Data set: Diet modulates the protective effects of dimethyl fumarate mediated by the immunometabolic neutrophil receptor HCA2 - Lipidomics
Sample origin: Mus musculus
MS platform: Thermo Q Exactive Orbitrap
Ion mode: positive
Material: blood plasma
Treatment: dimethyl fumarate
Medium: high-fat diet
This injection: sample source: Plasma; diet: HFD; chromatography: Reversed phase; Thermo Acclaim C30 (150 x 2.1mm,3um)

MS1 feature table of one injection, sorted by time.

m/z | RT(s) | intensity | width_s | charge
1648.584 | 476 | 1.5e6 | 30 | 2
1208.832 | 476 | 1.4e6 | 27 | -
1604.088 | 476 | 1.4e6 | 24 | -
1650.591 | 476 | 1.4e6 | 14 | -
714.505 | 476 | 1.4e6 | 14 | -
1591.585 | 476 | 1.2e6 | 17 | -
2039.867 | 476 | 8.5e5 | 21 | -
573.486 | 476 | 8.5e5 | 17 | -
874.542 | 476 | 8.2e5 | 23 | -
817.051 | 476 | 8.1e5 | 16 | -
1604.593 | 476 | 7.9e5 | 20 | -
524.370 | 476 | 6.2e5 | 29 | -
1579.092 | 476 | 5.7e5 | 17 | -
1646.098 | 476 | 5.0e5 | 23 | -
1550.110 | 479 | 8.0e6 | 14 | 1
782.628 | 479 | 7.7e6 | 14 | -
907.529 | 479 | 7.1e6 | 16 | 1
1689.085 | 479 | 6.2e6 | 14 | 1
586.436 | 479 | 4.6e6 | 14 | -
1662.143 | 479 | 4.0e6 | 20 | -
1711.066 | 479 | 2.7e6 | 20 | 1
794.056 | 479 | 1.5e6 | 20 | -
1229.826 | 479 | 1.4e6 | 14 | -
782.430 | 479 | 1.3e6 | 14 | -
1744.066 | 479 | 1.2e6 | 14 | -
841.616 | 479 | 1.2e6 | 20 | -
805.051 | 479 | 1.1e6 | 20 | 1
1612.616 | 479 | 9.1e5 | 17 | -
802.590 | 479 | 7.1e5 | 23 | -
764.522 | 483 | 6.7e6 | 13 | 1
835.532 | 483 | 3.0e6 | 10 | 1
1660.128 | 483 | 3.0e6 | 23 | -
1618.090 | 483 | 2.1e6 | 40 | -
929.508 | 483 | 1.9e6 | 17 | -
1546.076 | 483 | 1.7e6 | 23 | 1
1363.012 | 483 | 6.6e5 | 16 | 1
852.557 | 487 | 6.7e6 | 20 | 1
872.535 | 487 | 5.6e6 | 29 | 1
779.605 | 487 | 4.1e6 | 13 | 1
790.534 | 487 | 3.9e6 | 17 | 1
